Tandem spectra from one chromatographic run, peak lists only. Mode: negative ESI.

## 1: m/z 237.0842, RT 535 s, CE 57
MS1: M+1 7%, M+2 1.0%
m/z	61.988
int	100

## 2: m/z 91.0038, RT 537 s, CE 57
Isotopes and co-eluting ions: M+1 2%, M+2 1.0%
m/z	58.679	75.794	51.493
int	100	100	89

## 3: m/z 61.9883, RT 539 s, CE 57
m/z	61.988
int	100

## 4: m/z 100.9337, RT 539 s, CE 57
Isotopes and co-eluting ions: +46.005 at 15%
m/z	100.933	71.936	68.956
int	100	57	51

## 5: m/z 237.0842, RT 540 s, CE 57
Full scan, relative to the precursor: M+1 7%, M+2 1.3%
m/z	61.988	116.928	204.159
int	100	9	3

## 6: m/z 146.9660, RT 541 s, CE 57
m/z	61.988	123.946	102.949	129.019	87.925
int	100	8	6	4	4

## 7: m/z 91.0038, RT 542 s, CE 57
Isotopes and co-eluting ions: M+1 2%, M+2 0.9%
m/z	64.568	57.317	68.162	62.558	57.821
int	100	75	72	71	69

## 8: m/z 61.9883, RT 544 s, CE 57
m/z	61.988
int	100

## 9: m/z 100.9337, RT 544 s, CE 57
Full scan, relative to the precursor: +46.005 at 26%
m/z	99.926	100.926	100.933	99.947	100.947	100.960
int	100	5	1	1	1	1

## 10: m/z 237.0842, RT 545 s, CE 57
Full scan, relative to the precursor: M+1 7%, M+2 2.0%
m/z	61.988	116.929	146.082
int	100	16	5

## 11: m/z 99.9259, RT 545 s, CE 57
m/z	99.926	99.946
int	100	2

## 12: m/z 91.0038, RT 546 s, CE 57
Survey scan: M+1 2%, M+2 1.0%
m/z	77.410	87.813	51.032	74.723	63.982
int	100	95	90	86	79

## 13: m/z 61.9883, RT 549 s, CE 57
m/z	61.988
int	100

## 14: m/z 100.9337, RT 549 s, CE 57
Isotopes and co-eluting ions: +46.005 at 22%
m/z	99.926	100.926	100.933	100.946	100.961	99.905
int	100	6	1	1	1	1

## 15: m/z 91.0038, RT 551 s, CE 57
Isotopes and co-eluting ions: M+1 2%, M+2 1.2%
m/z	79.365
int	100

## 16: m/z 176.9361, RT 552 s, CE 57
m/z	78.959	158.925	176.936
int	100	16	15

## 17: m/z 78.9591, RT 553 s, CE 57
m/z	78.959	62.964
int	100	1

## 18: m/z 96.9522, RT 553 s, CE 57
m/z	78.959
int	100

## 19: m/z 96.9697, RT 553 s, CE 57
m/z	78.959	96.970
int	100	13

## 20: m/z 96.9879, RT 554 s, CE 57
m/z	78.959
int	100

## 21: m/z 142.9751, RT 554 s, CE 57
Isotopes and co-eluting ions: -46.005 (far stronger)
m/z	90.733	66.576	50.358	67.288	51.724	68.381	74.842
int	100	97	96	95	94	91	82

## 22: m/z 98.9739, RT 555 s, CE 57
m/z	80.963	78.959	98.974
int	100	39	18

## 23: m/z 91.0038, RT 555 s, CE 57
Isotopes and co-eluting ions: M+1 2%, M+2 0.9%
m/z	54.548	52.436	79.187	60.600
int	100	93	87	84

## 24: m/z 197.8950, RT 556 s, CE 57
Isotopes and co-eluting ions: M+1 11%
m/z	197.895	78.959	117.929	100.926
int	100	72	5	4

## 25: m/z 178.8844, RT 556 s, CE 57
m/z	78.959	80.963	160.930
int	100	7	2

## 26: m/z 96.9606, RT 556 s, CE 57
m/z	78.959
int	100

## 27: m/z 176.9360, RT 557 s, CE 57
m/z	78.959	176.936	158.925
int	100	16	16

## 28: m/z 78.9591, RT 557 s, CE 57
m/z	78.959	62.964
int	100	1

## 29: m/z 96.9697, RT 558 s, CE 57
m/z	78.959	96.970
int	100	12

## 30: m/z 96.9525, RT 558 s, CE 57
m/z	78.959
int	100

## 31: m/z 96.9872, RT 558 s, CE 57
m/z	78.959
int	100

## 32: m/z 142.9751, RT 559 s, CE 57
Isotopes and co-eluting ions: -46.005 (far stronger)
m/z	114.052	73.760	58.752	52.755	59.915	132.254
int	100	99	95	93	91	89

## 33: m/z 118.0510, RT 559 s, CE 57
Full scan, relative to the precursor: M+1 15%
m/z	74.025	72.009	100.926	118.051	74.032
int	100	86	40	22	15

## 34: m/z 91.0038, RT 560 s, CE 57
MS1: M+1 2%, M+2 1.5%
m/z	80.420	68.824	57.935	74.803
int	100	83	73	67

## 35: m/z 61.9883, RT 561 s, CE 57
m/z	61.988
int	100

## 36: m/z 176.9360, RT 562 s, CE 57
m/z	78.959	176.936	158.925
int	100	19	17

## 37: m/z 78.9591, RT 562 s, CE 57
m/z	78.959	62.964
int	100	1

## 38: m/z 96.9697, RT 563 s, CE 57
m/z	78.959	96.970
int	100	12

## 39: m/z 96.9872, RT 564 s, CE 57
m/z	78.959
int	100

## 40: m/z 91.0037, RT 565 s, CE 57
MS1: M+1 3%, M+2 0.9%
m/z	85.349	59.360	54.955	70.065
int	100	99	95	92

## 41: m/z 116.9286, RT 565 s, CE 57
m/z	116.929	99.926	73.030	99.009	100.926
int	100	78	30	4	3

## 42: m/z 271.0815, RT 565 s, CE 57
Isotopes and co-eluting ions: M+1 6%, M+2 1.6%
m/z	96.970	78.959
int	100	59

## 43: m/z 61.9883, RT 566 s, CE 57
m/z	61.988
int	100

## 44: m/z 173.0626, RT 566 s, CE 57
m/z	131.083	156.078	132.087
int	100	4	2

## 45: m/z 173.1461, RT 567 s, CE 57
m/z	131.083	156.078	132.087
int	100	3	3

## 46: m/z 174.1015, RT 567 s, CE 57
m/z	132.087	131.083	157.082	133.087
int	100	49	5	4

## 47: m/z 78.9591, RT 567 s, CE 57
m/z	78.959	62.964
int	100	1

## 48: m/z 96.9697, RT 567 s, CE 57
m/z	78.959	96.970
int	100	13

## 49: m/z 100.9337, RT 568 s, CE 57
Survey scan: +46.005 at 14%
m/z	83.988
int	100

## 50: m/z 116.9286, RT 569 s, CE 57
m/z	116.929	99.926	73.030	100.926	99.009
int	100	72	23	3	2

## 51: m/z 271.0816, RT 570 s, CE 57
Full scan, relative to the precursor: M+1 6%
m/z	96.970	78.959
int	100	73

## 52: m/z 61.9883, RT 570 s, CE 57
m/z	61.988
int	100

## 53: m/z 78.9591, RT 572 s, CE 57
m/z	78.959	62.964
int	100	1

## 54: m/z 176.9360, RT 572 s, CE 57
m/z	78.959	158.925	176.936
int	100	15	14

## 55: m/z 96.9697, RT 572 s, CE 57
m/z	78.959	96.970
int	100	10

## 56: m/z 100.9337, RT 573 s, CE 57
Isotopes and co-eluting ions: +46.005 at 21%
m/z	99.926	100.926	100.946	99.947	100.933
int	100	6	2	2	1

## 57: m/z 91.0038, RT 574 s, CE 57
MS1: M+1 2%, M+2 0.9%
m/z	73.826	73.987	53.555
int	100	98	91

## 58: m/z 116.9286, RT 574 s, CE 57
m/z	116.929	99.926	73.030	99.009	100.926
int	100	70	28	3	2

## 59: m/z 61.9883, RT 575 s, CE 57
m/z	61.988
int	100

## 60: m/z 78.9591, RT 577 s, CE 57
m/z	78.959	62.964
int	100	1

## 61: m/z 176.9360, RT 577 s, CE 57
m/z	78.959	158.925	176.936
int	100	16	15

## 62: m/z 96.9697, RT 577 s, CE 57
m/z	78.959	96.970
int	100	12

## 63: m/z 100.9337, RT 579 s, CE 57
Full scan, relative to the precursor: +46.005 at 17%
m/z	99.926	100.926	100.946	100.933	100.961
int	100	4	2	1	1

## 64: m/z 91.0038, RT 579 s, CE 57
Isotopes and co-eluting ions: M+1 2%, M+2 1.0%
m/z	80.991	66.741	78.315
int	100	95	92

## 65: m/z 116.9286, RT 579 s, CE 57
m/z	116.929	99.926	73.030	100.926	99.009
int	100	84	16	3	2

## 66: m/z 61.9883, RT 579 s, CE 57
m/z	61.988
int	100

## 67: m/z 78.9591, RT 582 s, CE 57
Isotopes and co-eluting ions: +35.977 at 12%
m/z	78.959	63.962	62.964
int	100	1	1

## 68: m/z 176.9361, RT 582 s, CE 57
m/z	78.959	158.926	176.936
int	100	16	14

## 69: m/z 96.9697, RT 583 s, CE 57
m/z	78.959	96.970
int	100	12

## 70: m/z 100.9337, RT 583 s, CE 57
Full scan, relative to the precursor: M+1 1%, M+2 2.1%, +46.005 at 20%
m/z	99.926	100.926	100.946	99.906
int	100	5	2	2

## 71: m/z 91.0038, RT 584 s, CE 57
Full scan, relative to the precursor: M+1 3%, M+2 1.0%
m/z	62.024	52.025	55.036
int	100	91	88

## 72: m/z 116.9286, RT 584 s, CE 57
m/z	116.929	99.926	73.030	100.926	99.009
int	100	71	22	3	2

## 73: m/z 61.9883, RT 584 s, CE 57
m/z	61.988
int	100

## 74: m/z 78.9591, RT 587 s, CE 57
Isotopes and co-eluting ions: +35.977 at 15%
m/z	78.959	62.964	63.962
int	100	1	1

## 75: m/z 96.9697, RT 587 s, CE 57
m/z	78.959	96.970
int	100	13

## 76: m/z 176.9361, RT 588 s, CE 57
m/z	78.959	158.926	176.936
int	100	16	14

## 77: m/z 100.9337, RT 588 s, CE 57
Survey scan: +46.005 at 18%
m/z	99.926	100.927	100.934	100.946	99.905
int	100	5	2	2	1

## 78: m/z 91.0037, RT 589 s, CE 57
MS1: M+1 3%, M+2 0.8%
m/z	60.703	86.723	59.185
int	100	95	94

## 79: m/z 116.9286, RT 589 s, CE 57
m/z	116.929	99.926	73.030	100.926	99.009
int	100	65	22	3	2

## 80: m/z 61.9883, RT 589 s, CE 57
m/z	61.988
int	100

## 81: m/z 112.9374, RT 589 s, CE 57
m/z	112.937	79.957	68.996	63.962
int	100	37	36	3

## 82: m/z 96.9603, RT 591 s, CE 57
m/z	78.959	96.960
int	100	8

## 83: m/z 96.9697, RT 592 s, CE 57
m/z	78.959	96.970
int	100	12

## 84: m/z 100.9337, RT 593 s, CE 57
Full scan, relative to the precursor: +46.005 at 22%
m/z	99.926	100.926	100.933	100.946
int	100	4	2	1

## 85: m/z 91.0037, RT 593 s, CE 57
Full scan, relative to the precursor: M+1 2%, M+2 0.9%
m/z	56.211
int	100

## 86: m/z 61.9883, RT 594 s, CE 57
m/z	61.988
int	100

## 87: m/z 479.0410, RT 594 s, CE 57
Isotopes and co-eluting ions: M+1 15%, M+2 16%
m/z	239.017	120.012	74.007	120.073	82.902	77.008	172.988	223.875
int	100	63	57	17	16	16	16	16

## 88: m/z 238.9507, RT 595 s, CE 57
m/z	120.012	74.007	151.985	64.953	86.025	71.991	117.997
int	100	49	16	15	7	5	5

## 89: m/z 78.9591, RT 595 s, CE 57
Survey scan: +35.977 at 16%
m/z	78.959	63.963	62.964
int	100	1	1

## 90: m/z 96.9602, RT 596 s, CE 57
m/z	96.960	79.957	78.959
int	100	19	6

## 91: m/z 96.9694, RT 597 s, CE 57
m/z	79.957	78.959
int	100	29

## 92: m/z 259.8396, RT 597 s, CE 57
m/z	179.883	99.926	259.840	115.921
int	100	45	21	12

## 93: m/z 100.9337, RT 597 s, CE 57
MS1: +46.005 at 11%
m/z	100.933	96.059	70.071
int	100	59	55

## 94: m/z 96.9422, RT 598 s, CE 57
m/z	79.957	78.959
int	100	66

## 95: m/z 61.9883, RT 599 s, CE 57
m/z	61.988
int	100

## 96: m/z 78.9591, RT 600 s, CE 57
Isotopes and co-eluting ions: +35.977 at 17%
m/z	78.959	63.962	62.964
int	100	1	1

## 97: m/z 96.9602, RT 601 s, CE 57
m/z	96.960	78.959	79.957
int	100	31	19

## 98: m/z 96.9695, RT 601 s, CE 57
m/z	78.959	79.957
int	100	46

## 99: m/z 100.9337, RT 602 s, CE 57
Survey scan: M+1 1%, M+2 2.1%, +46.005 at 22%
m/z	100.933	86.996	78.098	85.936
int	100	75	70	66

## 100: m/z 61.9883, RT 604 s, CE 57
m/z	61.988
int	100

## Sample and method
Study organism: Eggerthella lenta
MS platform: Thermo Q Exactive HF hybrid Orbitrap
Run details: chromatography: HILIC; ACQUITY UPLC BEH Amide (150 x 2.1mm,1.7um); material: Bacterial culture supernatant
Data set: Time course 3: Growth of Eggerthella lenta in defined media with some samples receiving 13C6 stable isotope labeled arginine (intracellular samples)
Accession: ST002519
